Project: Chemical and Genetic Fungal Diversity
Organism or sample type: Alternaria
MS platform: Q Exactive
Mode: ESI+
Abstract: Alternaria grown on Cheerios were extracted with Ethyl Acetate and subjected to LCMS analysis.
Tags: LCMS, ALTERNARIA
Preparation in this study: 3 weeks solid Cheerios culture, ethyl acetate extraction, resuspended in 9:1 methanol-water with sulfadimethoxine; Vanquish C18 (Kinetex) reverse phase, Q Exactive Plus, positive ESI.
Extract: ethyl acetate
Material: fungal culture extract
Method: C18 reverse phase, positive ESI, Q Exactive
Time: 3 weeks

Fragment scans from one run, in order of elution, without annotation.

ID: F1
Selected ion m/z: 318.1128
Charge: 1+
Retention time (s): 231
95.0493 ... 33
107.0856 ... 37
120.0809 ... 147
133.1012 ... 38
148.0757 ... 888
149.0793 ... 117
161.0962 ... 177
170.0601 ... 105
175.1117 ... 50
236.0581 ... 40
241.1222 ... 30
254.0697 ... 122
255.1378 ... 37
272.0807 ... 999
273.0842 ... 61
276.0689 ... 32
277.0872 ... 32
283.1329 ... 50
290.0912 ... 249
295.0964 ... 163
299.1387 ... 101
301.1436 ... 100

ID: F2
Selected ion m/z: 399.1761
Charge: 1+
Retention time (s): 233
109.1013 ... 17
133.1014 ... 21
145.1010 ... 17
151.0367 ... 46
159.1171 ... 29
163.0366 ... 127
198.1128 ... 27
201.1639 ... 53
224.1284 ... 20
241.1200 ... 582
242.1237 ... 56
259.1310 ... 45
265.1912 ... 34
327.1955 ... 20
337.1577 ... 22
342.0605 ... 18
345.2060 ... 29
357.1300 ... 32
363.1699 ... 32
381.1672 ... 782
382.1707 ... 107
399.1775 ... 999

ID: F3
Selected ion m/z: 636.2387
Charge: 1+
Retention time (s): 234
124.0394 ... 34
138.0913 ... 20
180.1019 ... 48
277.0542 ... 12
278.0502 ... 123
362.0715 ... 15
383.0717 ... 11
400.0742 ... 13
401.0818 ... 18
410.0941 ... 13
415.1342 ... 14
421.1224 ... 11
438.1391 ... 12
439.1341 ... 138
440.1370 ... 26
442.0849 ... 61
456.1501 ... 52
457.1448 ... 585
458.1473 ... 82
472.1315 ... 23
579.1694 ... 15
636.2388 ... 999

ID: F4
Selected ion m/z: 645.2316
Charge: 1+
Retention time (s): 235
278.9824 ... 18
280.0503 ... 11
334.9957 ... 24
336.0039 ... 153
337.0075 ... 10
345.0166 ... 60
350.0555 ... 26
363.0267 ... 13
374.0558 ... 40
391.0624 ... 15
392.0663 ... 929
393.0693 ... 88
419.0903 ... 18
448.1289 ... 999
449.1319 ... 124

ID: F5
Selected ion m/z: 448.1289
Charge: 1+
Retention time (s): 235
120.0808 ... 33
180.1019 ... 31
193.0710 ... 51
194.0786 ... 23
236.0894 ... 155
237.0927 ... 25
278.9824 ... 42
293.9931 ... 28
334.9958 ... 39
336.0042 ... 230
336.0510 ... 27
345.0164 ... 112
350.0556 ... 48
374.0563 ... 60
392.0665 ... 999
393.0693 ... 134
405.1631 ... 142
406.1669 ... 46
413.1948 ... 23
431.1257 ... 34
431.2042 ... 50
448.1281 ... 546

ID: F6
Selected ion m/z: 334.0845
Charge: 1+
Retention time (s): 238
130.0653 ... 10
133.0648 ... 15
158.9740 ... 70
176.9845 ... 31
177.0911 ... 28
194.1178 ... 10
224.0367 ... 15
234.0738 ... 11
234.1490 ... 29
252.0309 ... 63
257.0808 ... 22
270.0424 ... 594
271.0449 ... 49
288.0530 ... 630
289.0558 ... 51
293.0583 ... 999
294.0611 ... 94
299.1267 ... 12
311.0688 ... 211
312.0717 ... 21
317.1382 ... 17
334.0849 ... 145

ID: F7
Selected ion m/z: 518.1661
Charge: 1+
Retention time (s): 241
125.0234 ... 16
125.0598 ... 14
139.0391 ... 25
139.0744 ... 16
142.0500 ... 21
151.0728 ... 17
153.0910 ... 63
180.1020 ... 19
181.0861 ... 37
198.1127 ... 999
199.1161 ... 58
231.0653 ... 63
257.0446 ... 21
259.0601 ... 11
277.0705 ... 17
303.0501 ... 186
304.0534 ... 16

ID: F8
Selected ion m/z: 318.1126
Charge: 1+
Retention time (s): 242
161.0962 ... 13
168.1019 ... 23
211.0640 ... 18
229.0745 ... 20
236.0582 ... 35
254.0699 ... 132
272.0808 ... 999
273.0842 ... 60
277.0842 ... 23
290.0913 ... 290
291.0941 ... 20
295.0966 ... 130
313.1069 ... 17

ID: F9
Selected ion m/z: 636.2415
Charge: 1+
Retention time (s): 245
124.0394 ... 31
138.0915 ... 15
180.1020 ... 41
277.0540 ... 12
278.0504 ... 110
362.0719 ... 15
400.0747 ... 12
401.0818 ... 15
415.1336 ... 12
419.1752 ... 15
420.1769 ... 12
438.1920 ... 14
439.1342 ... 120
440.1374 ... 18
442.0849 ... 59
456.1500 ... 48
457.1450 ... 577
458.1470 ... 87
471.1255 ... 18
472.1314 ... 24
579.1704 ... 13
636.2390 ... 999

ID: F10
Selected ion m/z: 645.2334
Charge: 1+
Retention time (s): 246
180.1021 ... 11
278.9824 ... 22
280.0502 ... 10
334.9962 ... 20
336.0042 ... 155
337.0070 ... 12
345.0168 ... 57
350.0559 ... 25
363.0280 ... 11
374.0562 ... 46
391.0606 ... 14
392.0667 ... 937
393.0694 ... 98
419.0902 ... 15
447.1354 ... 11
448.1292 ... 999
449.1323 ... 111

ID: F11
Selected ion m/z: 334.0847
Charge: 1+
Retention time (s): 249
149.0599 ... 17
154.0863 ... 20
156.1020 ... 17
158.9740 ... 76
161.0962 ... 41
168.1020 ... 16
176.9846 ... 32
179.1067 ... 15
252.0310 ... 57
270.0424 ... 596
271.0453 ... 45
271.1331 ... 15
272.0920 ... 21
288.0530 ... 648
289.0557 ... 46
293.0583 ... 999
294.0611 ... 84
299.1275 ... 17
311.0689 ... 222
312.0722 ... 20
317.1382 ... 63
334.0847 ... 127

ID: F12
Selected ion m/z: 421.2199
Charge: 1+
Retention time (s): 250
184.0758 ... 26
224.1286 ... 9
229.0976 ... 14
247.1673 ... 12
289.1787 ... 11
319.1881 ... 11
359.2205 ... 14
363.1105 ... 25
364.1158 ... 35
365.1180 ... 9
375.2167 ... 10
379.0544 ... 11
385.1600 ... 8
385.2022 ... 24
386.2009 ... 9
402.1957 ... 23
403.2105 ... 785
404.2137 ... 109
421.2226 ... 999

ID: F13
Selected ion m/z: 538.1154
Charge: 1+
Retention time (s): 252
141.0547 ... 31
178.0840 ... 345
198.1126 ... 28
208.0404 ... 284
209.0481 ... 182
210.0560 ... 26
252.0664 ... 32
265.0472 ... 35
273.0762 ... 35
293.0424 ... 49
309.0379 ... 28
310.0448 ... 235
311.0525 ... 290
353.0621 ... 25
425.0174 ... 47
427.0584 ... 24
478.0928 ... 37
494.1258 ... 37
496.1039 ... 999
497.1072 ... 149
503.2640 ... 34
538.1146 ... 161

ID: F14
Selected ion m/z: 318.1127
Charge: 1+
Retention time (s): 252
120.0445 ... 90
121.0480 ... 29
138.0551 ... 43
139.0587 ... 30
149.0599 ... 55
150.0639 ... 53
156.1022 ... 31
161.0963 ... 40
179.0704 ... 20
180.0739 ... 30
186.0552 ... 63
204.0658 ... 87
229.0744 ... 24
236.0581 ... 36
254.0697 ... 130
272.0805 ... 999
273.0803 ... 83
274.0796 ... 31
277.0861 ... 30
278.0510 ... 22
290.0914 ... 288
295.0967 ... 149

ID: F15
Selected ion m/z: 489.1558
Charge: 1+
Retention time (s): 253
180.1018 ... 17
278.9824 ... 31
280.0502 ... 17
293.9930 ... 16
322.0605 ... 11
334.9957 ... 34
336.0039 ... 201
337.0064 ... 16
345.0165 ... 90
346.0204 ... 11
350.0557 ... 37
359.0315 ... 10
363.0269 ... 18
374.0559 ... 52
391.0582 ... 31
392.0663 ... 999
393.0691 ... 119
419.0898 ... 20
448.1288 ... 798
449.1322 ... 125
470.2783 ... 19
489.1590 ... 14

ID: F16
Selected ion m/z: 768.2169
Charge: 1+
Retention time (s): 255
278.9824 ... 15
310.0368 ... 13
332.0365 ... 13
334.9960 ... 18
336.0040 ... 118
343.1626 ... 28
345.0167 ... 48
350.0553 ... 18
374.0558 ... 36
391.0617 ... 18
392.0665 ... 859
393.0692 ... 88
419.0899 ... 15
439.1095 ... 16
448.1290 ... 999
449.1327 ... 115
467.1024 ... 68
485.1145 ... 13
489.1566 ... 12
511.0927 ... 18
527.1252 ... 18
545.1354 ... 36

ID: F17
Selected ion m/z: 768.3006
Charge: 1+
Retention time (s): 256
278.9826 ... 13
334.9958 ... 19
336.0039 ... 128
337.0069 ... 11
343.1626 ... 28
345.0165 ... 46
350.0556 ... 18
374.0551 ... 33
391.0598 ... 20
391.1717 ... 10
392.0665 ... 852
393.0692 ... 111
419.0902 ... 13
439.1079 ... 11
448.1291 ... 999
449.1323 ... 150
467.1026 ... 41
489.1562 ... 14
511.0932 ... 11
527.1270 ... 11
545.1369 ... 20

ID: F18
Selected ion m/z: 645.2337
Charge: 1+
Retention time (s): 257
278.9821 ... 14
280.0495 ... 10
334.9966 ... 18
336.0038 ... 138
337.0072 ... 11
345.0163 ... 54
350.0552 ... 25
374.0558 ... 42
391.0613 ... 12
392.0663 ... 900
393.0689 ... 95
419.0899 ... 15
447.1373 ... 10
448.1288 ... 999
449.1319 ... 145

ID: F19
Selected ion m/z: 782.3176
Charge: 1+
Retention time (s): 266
253.9987 ... 86
272.0092 ... 80
281.0581 ... 99
324.0768 ... 163
328.0718 ... 187
336.0038 ... 148
337.0848 ... 277
337.1223 ... 328
338.0819 ... 140
380.1391 ... 449
381.0979 ... 86
385.1207 ... 224
392.0664 ... 999
393.0696 ... 110
413.1935 ... 154
442.1425 ... 85
448.1290 ... 995
449.1321 ... 134
485.1606 ... 178
498.1666 ... 618
499.1688 ... 103
541.2235 ... 215

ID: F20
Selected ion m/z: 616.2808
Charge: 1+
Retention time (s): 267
307.0142 ... 15
315.1201 ... 15
362.1049 ... 27
363.1140 ... 23
378.0504 ... 22
385.1982 ... 38
386.2003 ... 14
391.0704 ... 20
392.0776 ... 58
393.0823 ... 21
419.1757 ... 999
420.0974 ... 23
420.1789 ... 104
434.1136 ... 22
511.2673 ... 42
512.2700 ... 24
556.1987 ... 29
557.2025 ... 22
571.2876 ... 25
572.2938 ... 19
597.2377 ... 12
616.2752 ... 69

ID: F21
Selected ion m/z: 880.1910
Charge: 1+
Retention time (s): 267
278.9821 ... 17
334.9959 ... 19
336.0039 ... 131
345.0165 ... 55
350.0554 ... 23
374.0558 ... 40
390.0710 ... 14
391.0607 ... 18
392.0664 ... 919
393.0690 ... 95
419.0901 ... 18
447.1363 ... 13
448.1289 ... 999
449.1320 ... 123
508.0017 ... 47
564.0645 ... 56
582.0762 ... 28
606.0620 ... 19
637.0806 ... 17
665.0757 ... 34
683.0853 ... 123
684.0880 ... 22

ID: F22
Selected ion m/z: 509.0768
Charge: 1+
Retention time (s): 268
329.9793 ... 13
330.9895 ... 31
331.9973 ... 33
347.9923 ... 107
348.9995 ... 41
383.0091 ... 48
388.0235 ... 30
396.9981 ... 78
409.9952 ... 30
411.0026 ... 22
414.0026 ... 34
424.0103 ... 14
425.0199 ... 27
429.0143 ... 22
435.0004 ... 12
452.0059 ... 48
453.0139 ... 681
454.0169 ... 94
477.2093 ... 25
480.0375 ... 16
491.2245 ... 12
509.0766 ... 999

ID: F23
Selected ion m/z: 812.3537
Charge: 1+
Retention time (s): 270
147.1169 ... 85
298.0652 ... 45
307.0135 ... 111
335.0087 ... 82
342.0910 ... 46
363.0767 ... 52
374.0687 ... 54
391.0710 ... 311
392.0773 ... 929
393.0799 ... 117
398.1411 ... 86
416.1519 ... 130
448.1289 ... 202
449.1315 ... 48
457.1903 ... 46
539.1967 ... 78
556.1987 ... 999
557.2024 ... 235
597.2381 ... 366
598.2413 ... 89
615.2479 ... 677
616.2512 ... 169

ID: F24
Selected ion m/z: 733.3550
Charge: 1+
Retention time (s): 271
177.0522 ... 29
259.1305 ... 103
260.1340 ... 11
343.1515 ... 22
413.1932 ... 999
414.1966 ... 156
448.1284 ... 10

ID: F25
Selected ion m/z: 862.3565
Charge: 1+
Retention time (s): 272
278.9820 ... 17
280.0499 ... 11
309.0903 ... 19
334.9954 ... 20
336.0036 ... 135
345.0162 ... 51
350.0552 ... 22
363.0264 ... 11
374.0558 ... 42
390.0710 ... 12
391.0602 ... 19
392.0661 ... 932
393.0689 ... 94
419.0897 ... 18
422.1736 ... 14
446.1328 ... 13
447.1367 ... 12
448.1285 ... 999
449.1315 ... 120
467.1127 ... 15
622.1955 ... 19
665.2495 ... 21

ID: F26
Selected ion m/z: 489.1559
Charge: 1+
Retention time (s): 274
74.0964 ... 13
180.1019 ... 16
278.9823 ... 28
280.0505 ... 18
293.9928 ... 17
322.0605 ... 11
334.9958 ... 29
336.0037 ... 186
337.0067 ... 17
345.0164 ... 89
346.0205 ... 12
350.0555 ... 39
363.0269 ... 16
374.0557 ... 57
391.0580 ... 33
392.0662 ... 999
393.0690 ... 118
419.0901 ... 22
448.1287 ... 799
449.1318 ... 127
489.1563 ... 15

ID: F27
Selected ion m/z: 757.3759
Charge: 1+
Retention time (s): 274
163.0366 ... 21
203.1043 ... 55
343.1513 ... 200
344.1547 ... 21
401.1948 ... 42
419.2050 ... 12
437.2157 ... 999
438.2187 ... 156

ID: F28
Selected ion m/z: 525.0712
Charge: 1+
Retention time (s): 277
345.9741 ... 12
346.9841 ... 45
347.9919 ... 35
363.9873 ... 127
364.9941 ... 44
387.0031 ... 13
399.0038 ... 39
404.0184 ... 23
412.9937 ... 73
425.9903 ... 29
426.9975 ... 24
429.9980 ... 38
440.0057 ... 14
441.0137 ... 24
445.0084 ... 13
454.0219 ... 14
468.0007 ... 48
469.0088 ... 579
470.0119 ... 75
479.1773 ... 15
496.0317 ... 17
525.0717 ... 999

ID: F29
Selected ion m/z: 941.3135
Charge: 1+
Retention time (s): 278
336.0037 ... 43
345.0165 ... 16
363.9871 ... 21
392.0664 ... 275
393.0691 ... 40
412.9938 ... 21
429.9981 ... 13
437.2155 ... 17
439.2313 ... 49
448.1288 ... 338
449.1319 ... 65
468.0005 ... 29
469.0088 ... 304
470.0119 ... 57
524.0782 ... 12
525.0718 ... 999
526.0746 ... 224
527.0770 ... 25
667.2670 ... 16
668.2717 ... 22
669.2767 ... 12
744.2060 ... 13

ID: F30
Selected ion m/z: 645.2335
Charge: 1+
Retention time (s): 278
278.9822 ... 19
280.0504 ... 10
334.9957 ... 21
336.0038 ... 159
337.0070 ... 12
345.0165 ... 67
350.0557 ... 25
363.0278 ... 12
374.0561 ... 47
391.0655 ... 13
392.0663 ... 945
393.0692 ... 96
419.0899 ... 20
447.1363 ... 11
448.1289 ... 999
449.1319 ... 125
